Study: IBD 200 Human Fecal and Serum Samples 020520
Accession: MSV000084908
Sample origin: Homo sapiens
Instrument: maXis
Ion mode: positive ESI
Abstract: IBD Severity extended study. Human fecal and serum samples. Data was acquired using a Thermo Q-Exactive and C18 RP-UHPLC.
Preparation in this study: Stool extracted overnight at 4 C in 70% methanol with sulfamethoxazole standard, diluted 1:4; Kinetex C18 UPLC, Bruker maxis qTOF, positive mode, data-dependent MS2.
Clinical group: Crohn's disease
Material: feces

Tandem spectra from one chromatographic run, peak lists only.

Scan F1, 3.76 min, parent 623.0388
moz: [331.955, 351.960, 393.970, 413.976, 415.973, 455.985, 457.986, 475.994, 477.989, 478.991, 540.006, 541.010, 558.017, 623.032]
h: [5, 6, 11, 8, 12, 13, 5, 11, 27, 4, 77, 9, 22, 100]

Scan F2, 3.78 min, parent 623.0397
moz: [289.947, 331.952, 351.959, 393.970, 413.977, 415.971, 455.988, 475.993, 477.990, 478.983, 540.005, 541.011, 558.016, 623.031]
h: [4, 7, 6, 15, 9, 6, 15, 14, 29, 4, 87, 9, 30, 100]

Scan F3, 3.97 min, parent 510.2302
moz: [222.076, 252.125, 255.109, 256.121, 329.151, 330.151, 387.155, 388.162, 389.169]
h: [5, 4, 5, 5, 19, 6, 17, 100, 11]

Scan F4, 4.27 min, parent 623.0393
moz: [125.990, 331.954, 351.956, 393.971, 413.976, 415.974, 455.983, 457.980, 475.993, 477.988, 540.005, 541.011, 558.016, 623.031]
h: [4, 6, 4, 13, 8, 8, 11, 4, 12, 24, 77, 7, 28, 100]

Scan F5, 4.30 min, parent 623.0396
moz: [331.952, 351.962, 393.972, 413.975, 415.974, 455.986, 475.993, 477.988, 478.988, 540.006, 541.010, 558.017, 623.032]
h: [6, 4, 14, 11, 12, 12, 18, 26, 4, 86, 10, 22, 100]

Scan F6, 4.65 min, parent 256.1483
moz: [67.055, 77.041, 79.054, 85.028, 91.054, 93.068, 103.040, 105.069, 107.049, 117.071, 131.086, 144.101, 145.102, 162.111]
h: [23, 12, 48, 90, 30, 17, 11, 25, 17, 17, 30, 26, 15, 100]

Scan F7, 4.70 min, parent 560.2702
moz: [121.101, 138.025, 242.009, 337.252, 506.231, 524.244, 557.249, 558.242, 560.264]
h: [3, 3, 3, 4, 12, 7, 7, 10, 100]

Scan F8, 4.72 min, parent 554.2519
moz: [133.083, 190.973, 373.209, 384.850, 416.900, 500.218, 536.238, 537.247, 538.240, 554.245]
h: [4, 2, 2, 2, 2, 3, 10, 4, 4, 100]

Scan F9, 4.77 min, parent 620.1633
moz: [289.942, 331.954, 351.958, 393.968, 413.977, 415.972, 455.985, 457.983, 475.993, 477.989, 540.006, 541.005, 558.017, 559.011]
h: [4, 8, 4, 14, 8, 10, 12, 5, 10, 31, 100, 9, 27, 4]

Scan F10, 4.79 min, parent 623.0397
moz: [89.059, 125.991, 133.086, 331.952, 393.968, 413.977, 415.972, 455.989, 475.993, 477.989, 540.004, 541.006, 558.014, 623.031]
h: [5, 5, 6, 8, 15, 12, 8, 10, 14, 32, 88, 13, 22, 100]

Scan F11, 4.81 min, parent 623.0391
moz: [289.942, 331.954, 351.962, 393.971, 413.977, 415.969, 455.985, 475.992, 477.990, 478.991, 540.007, 541.007, 558.019, 623.031]
h: [5, 8, 7, 17, 11, 9, 15, 16, 36, 5, 84, 9, 27, 100]

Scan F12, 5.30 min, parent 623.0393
moz: [331.954, 351.959, 353.952, 393.969, 413.981, 415.971, 455.986, 457.986, 475.993, 477.990, 540.007, 541.008, 558.015, 623.032]
h: [6, 5, 4, 16, 9, 7, 13, 4, 16, 34, 74, 10, 21, 100]

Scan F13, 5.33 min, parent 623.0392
moz: [331.953, 393.969, 395.967, 413.976, 415.974, 455.986, 475.992, 477.988, 478.986, 540.006, 541.011, 558.016, 559.017, 623.032]
h: [6, 11, 4, 6, 8, 12, 14, 26, 4, 75, 9, 24, 5, 100]

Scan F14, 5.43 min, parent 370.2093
moz: [105.070, 107.085, 119.086, 133.100, 145.100, 159.115, 171.114, 185.131, 199.146, 213.162, 227.179, 239.179, 254.203, 355.263]
h: [21, 25, 22, 27, 54, 35, 19, 40, 29, 42, 23, 48, 34, 100]

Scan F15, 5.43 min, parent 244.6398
moz: [81.070, 91.054, 107.085, 131.085, 167.038, 170.077, 183.085, 197.109, 203.058, 203.103, 206.113, 215.117, 224.125, 233.129]
h: [20, 22, 27, 21, 23, 26, 18, 21, 20, 22, 41, 40, 100, 18]

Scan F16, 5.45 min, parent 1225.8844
moz: [355.262, 373.274, 374.277, 391.283, 781.561, 799.573, 800.579, 817.583, 818.586, 819.592, 820.595]
h: [9, 35, 9, 5, 2, 11, 5, 100, 53, 14, 3]

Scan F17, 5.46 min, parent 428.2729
moz: [147.116, 213.164, 245.152, 337.250, 355.263, 356.266, 357.268, 373.272, 411.219]
h: [3, 2, 4, 3, 100, 27, 3, 8, 2]

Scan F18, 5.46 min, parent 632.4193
moz: [337.252, 355.263, 356.267, 357.270, 373.273, 374.276, 410.255, 419.264, 428.266, 428.769, 431.274, 437.273, 447.245, 465.251]
h: [3, 100, 24, 4, 39, 10, 5, 4, 5, 4, 8, 5, 6, 10]

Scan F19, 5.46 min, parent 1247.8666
moz: [373.273, 426.319, 431.277, 432.280, 632.413, 632.912, 817.581, 818.583, 819.585, 839.564, 840.568, 841.571, 842.572, 855.530]
h: [3, 3, 28, 8, 3, 2, 5, 5, 2, 100, 55, 14, 3, 3]

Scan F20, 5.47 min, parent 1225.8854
moz: [355.262, 373.274, 374.276, 375.277, 391.284, 781.563, 799.570, 800.576, 801.582, 817.583, 818.586, 819.586, 820.591]
h: [10, 44, 9, 2, 4, 3, 14, 5, 2, 100, 57, 14, 4]

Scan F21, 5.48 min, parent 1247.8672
moz: [426.320, 427.320, 431.276, 432.279, 632.417, 817.582, 818.590, 839.563, 840.568, 841.570, 842.578]
h: [3, 3, 29, 7, 2, 4, 5, 100, 55, 16, 3]

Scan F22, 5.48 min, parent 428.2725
moz: [159.116, 199.146, 245.153, 319.241, 337.249, 355.262, 356.266, 357.269, 373.272, 374.274]
h: [2, 2, 2, 3, 4, 100, 30, 4, 8, 3]

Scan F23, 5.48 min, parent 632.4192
moz: [337.257, 355.264, 356.266, 373.272, 374.274, 410.257, 419.770, 428.270, 431.280, 432.285, 437.274, 447.246, 465.256, 632.414]
h: [5, 100, 28, 41, 11, 5, 5, 8, 9, 4, 6, 8, 16, 5]

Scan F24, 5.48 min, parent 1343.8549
moz: [431.276, 839.564, 840.567, 841.572, 1247.859]
h: [4, 100, 51, 11, 2]

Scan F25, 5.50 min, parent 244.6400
moz: [81.070, 91.054, 93.069, 105.069, 107.085, 161.072, 170.078, 183.086, 197.104, 203.100, 206.113, 215.117, 224.125, 233.128]
h: [43, 22, 24, 26, 55, 27, 31, 28, 46, 28, 60, 42, 100, 38]

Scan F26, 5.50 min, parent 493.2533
moz: [393.208, 411.221, 417.237, 429.235, 430.237, 431.283, 435.247, 447.240, 448.247, 449.247, 465.252, 466.255, 467.263, 483.259]
h: [7, 23, 5, 21, 6, 7, 6, 98, 20, 5, 100, 42, 8, 14]

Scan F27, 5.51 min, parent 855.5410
moz: [355.260, 447.246, 465.247, 466.258, 733.189, 813.033, 853.507, 855.531]
h: [7, 18, 21, 6, 5, 5, 5, 100]

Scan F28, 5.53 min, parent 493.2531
moz: [355.686, 390.869, 411.223, 429.231, 430.239, 447.244, 447.739, 448.240, 449.246, 465.250, 466.255, 467.259, 483.264, 491.236]
h: [5, 6, 23, 17, 9, 64, 7, 22, 5, 100, 20, 7, 15, 6]

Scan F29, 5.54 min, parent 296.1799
moz: [79.054, 85.029, 91.054, 93.071, 105.069, 107.086, 117.070, 119.083, 121.101, 131.086, 133.101, 144.101, 145.100, 162.111]
h: [32, 100, 33, 24, 32, 18, 23, 21, 14, 15, 16, 40, 18, 25]

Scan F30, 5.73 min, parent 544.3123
moz: [103.038, 133.103, 144.102, 162.112, 163.117, 280.184, 341.185, 342.197, 363.012, 383.198, 384.203, 485.228, 486.237]
h: [8, 6, 6, 100, 15, 6, 6, 9, 7, 7, 5, 15, 15]

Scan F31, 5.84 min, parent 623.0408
moz: [291.937, 331.953, 351.962, 393.971, 413.973, 415.971, 455.987, 475.997, 477.989, 540.006, 541.006, 558.017, 623.032]
h: [4, 7, 7, 17, 10, 12, 14, 19, 35, 88, 10, 27, 100]

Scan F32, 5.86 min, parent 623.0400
moz: [289.942, 331.953, 351.958, 353.960, 393.969, 413.977, 415.973, 455.988, 475.997, 477.990, 540.006, 541.011, 558.019, 623.032]
h: [5, 7, 4, 4, 15, 12, 12, 15, 17, 33, 75, 11, 24, 100]

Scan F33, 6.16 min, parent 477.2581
moz: [357.278, 395.224, 396.226, 413.237, 414.240, 415.239, 431.245, 432.250, 433.260, 449.256, 450.259, 451.266, 467.268, 468.272]
h: [3, 15, 4, 31, 7, 3, 64, 28, 5, 100, 26, 6, 10, 6]

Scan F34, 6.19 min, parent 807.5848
moz: [357.278, 358.281, 415.281, 416.284, 417.293, 433.293, 434.295, 449.258]
h: [15, 5, 100, 28, 4, 16, 5, 3]

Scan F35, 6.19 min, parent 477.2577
moz: [395.225, 396.231, 413.235, 414.240, 431.247, 432.250, 433.250, 449.258, 450.260, 451.265, 453.253, 467.270, 468.271]
h: [14, 3, 27, 5, 70, 15, 4, 100, 33, 5, 3, 15, 3]

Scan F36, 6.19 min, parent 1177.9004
moz: [357.278, 358.283, 375.289, 376.291, 393.299, 394.300, 749.569, 785.594, 786.597, 787.608]
h: [100, 21, 37, 12, 9, 3, 5, 19, 9, 4]

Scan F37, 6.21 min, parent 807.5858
moz: [357.275, 358.282, 415.282, 416.284, 417.289, 418.287, 433.291, 434.295]
h: [9, 3, 100, 37, 4, 2, 25, 5]

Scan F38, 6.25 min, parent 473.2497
moz: [109.099, 237.065, 395.220, 413.235, 431.248, 432.244, 449.258, 450.253, 467.260]
h: [5, 5, 14, 26, 58, 23, 100, 7, 7]

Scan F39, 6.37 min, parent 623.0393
moz: [289.943, 331.952, 351.957, 393.972, 413.979, 415.973, 455.989, 475.994, 477.989, 540.005, 541.009, 558.016, 559.019, 623.032]
h: [6, 9, 6, 13, 8, 8, 11, 13, 30, 83, 9, 26, 4, 100]

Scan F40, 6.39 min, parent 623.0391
moz: [289.946, 331.953, 351.959, 393.969, 413.976, 415.972, 455.987, 457.984, 475.993, 477.991, 540.006, 541.007, 558.015, 623.031]
h: [6, 5, 4, 13, 8, 7, 11, 5, 12, 22, 64, 12, 21, 100]

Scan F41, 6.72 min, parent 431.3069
moz: [112.028, 131.001, 183.174, 203.111, 212.115, 223.049, 257.210, 275.152, 294.194, 294.696, 303.197, 331.178, 332.182, 349.190]
h: [16, 5, 7, 41, 14, 18, 8, 11, 100, 29, 6, 28, 4, 23]

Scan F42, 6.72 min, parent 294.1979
moz: [85.101, 95.087, 99.021, 112.027, 112.990, 131.001, 149.012, 167.022, 203.111, 223.048, 239.131, 257.142, 275.152, 276.157]
h: [6, 10, 8, 36, 10, 100, 55, 20, 7, 53, 36, 47, 78, 7]

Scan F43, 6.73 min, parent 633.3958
moz: [239.132, 257.142, 275.153, 276.157, 293.165, 313.169, 331.177, 332.183, 349.189, 359.174, 360.177, 377.184, 495.335, 513.347]
h: [32, 35, 78, 10, 19, 30, 43, 7, 12, 100, 16, 55, 8, 14]

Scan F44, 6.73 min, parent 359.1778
moz: [112.991, 131.002, 149.015, 155.029, 213.089, 239.131, 240.135, 257.142, 258.144, 275.153, 276.154, 277.159, 293.164, 294.166]
h: [12, 5, 3, 4, 2, 49, 8, 65, 12, 100, 16, 6, 29, 6]

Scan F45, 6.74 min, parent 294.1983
moz: [93.020, 95.087, 112.029, 112.991, 131.000, 149.011, 167.021, 183.176, 203.110, 223.046, 239.132, 257.143, 275.152, 276.158]
h: [8, 14, 34, 13, 100, 58, 16, 8, 18, 33, 23, 41, 95, 11]

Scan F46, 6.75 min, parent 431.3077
moz: [112.027, 131.002, 183.173, 203.111, 212.117, 223.049, 257.142, 257.207, 275.151, 294.195, 294.695, 303.200, 331.179, 349.191]
h: [12, 9, 8, 49, 21, 19, 11, 10, 9, 100, 26, 8, 30, 17]

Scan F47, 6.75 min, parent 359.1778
moz: [84.960, 98.975, 107.006, 112.988, 131.000, 155.030, 183.174, 239.131, 240.133, 257.141, 258.147, 275.152, 276.156, 293.162]
h: [3, 4, 4, 9, 6, 4, 3, 47, 6, 55, 10, 100, 7, 19]

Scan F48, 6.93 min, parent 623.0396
moz: [331.954, 349.964, 351.960, 393.970, 413.977, 415.970, 455.987, 457.985, 475.998, 477.991, 540.007, 541.010, 558.017, 623.031]
h: [9, 5, 6, 12, 10, 11, 15, 4, 15, 25, 83, 12, 25, 100]

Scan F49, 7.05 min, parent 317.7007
moz: [109.101, 119.085, 135.115, 147.119, 149.134, 161.134, 189.160, 201.163, 203.182, 216.152, 225.157, 234.166, 247.150, 274.165]
h: [12, 22, 19, 19, 12, 14, 13, 11, 19, 19, 100, 11, 25, 13]

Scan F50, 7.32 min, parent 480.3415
moz: [67.052, 153.053, 239.130, 240.134, 257.142, 258.147, 275.152, 276.158, 277.153, 293.161, 295.155, 310.311, 311.176]
h: [3, 4, 42, 4, 60, 9, 100, 17, 3, 38, 3, 3, 3]

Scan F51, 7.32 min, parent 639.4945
moz: [178.114, 239.132, 240.134, 257.141, 258.146, 275.152, 276.156, 293.163, 439.311, 457.316, 458.321, 475.323, 637.388, 637.464]
h: [4, 38, 6, 70, 16, 100, 20, 36, 14, 20, 8, 4, 6, 5]

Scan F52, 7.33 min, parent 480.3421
moz: [189.051, 239.130, 240.135, 241.133, 257.141, 258.141, 275.153, 276.156, 293.161, 294.160, 457.309]
h: [4, 45, 8, 4, 70, 5, 100, 28, 37, 7, 5]

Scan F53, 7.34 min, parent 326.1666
moz: [84.957, 86.977, 120.083, 239.131, 257.142, 258.140, 275.152, 276.155, 277.153, 293.163, 304.184]
h: [6, 4, 5, 57, 55, 7, 100, 10, 8, 23, 16]

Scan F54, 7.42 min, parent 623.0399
moz: [331.956, 351.957, 353.957, 393.968, 413.976, 415.971, 455.984, 457.978, 475.992, 477.989, 540.007, 541.011, 558.014, 623.032]
h: [6, 5, 4, 18, 6, 11, 10, 4, 12, 27, 68, 7, 22, 100]

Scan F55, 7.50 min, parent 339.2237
moz: [93.071, 107.085, 110.974, 119.017, 121.103, 128.984, 139.004, 189.038, 255.124, 259.122, 285.174, 321.210, 322.211, 339.220]
h: [2, 3, 2, 4, 5, 4, 2, 3, 2, 2, 3, 58, 10, 100]

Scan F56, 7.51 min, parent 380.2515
moz: [95.084, 167.033, 189.007, 190.998, 209.073, 321.208, 322.213, 323.240, 339.220, 340.222, 341.221, 357.230, 358.232, 375.233]
h: [5, 4, 4, 4, 4, 51, 10, 4, 100, 19, 9, 48, 17, 4]

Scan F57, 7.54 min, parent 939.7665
moz: [339.224, 345.237, 357.230, 375.244, 639.488, 640.489, 641.494, 642.479, 643.474]
h: [3, 6, 5, 3, 100, 43, 10, 2, 3]

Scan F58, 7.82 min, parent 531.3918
moz: [200.990, 531.387]
h: [4, 100]

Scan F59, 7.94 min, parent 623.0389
moz: [331.952, 351.959, 393.970, 413.976, 415.973, 455.989, 457.982, 475.994, 477.990, 478.987, 540.007, 541.010, 558.018, 623.032]
h: [11, 7, 18, 14, 12, 17, 7, 20, 36, 5, 100, 16, 27, 100]

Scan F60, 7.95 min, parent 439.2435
moz: [319.192, 320.195, 337.204, 338.210, 355.217, 356.219]
h: [57, 11, 100, 12, 16, 5]
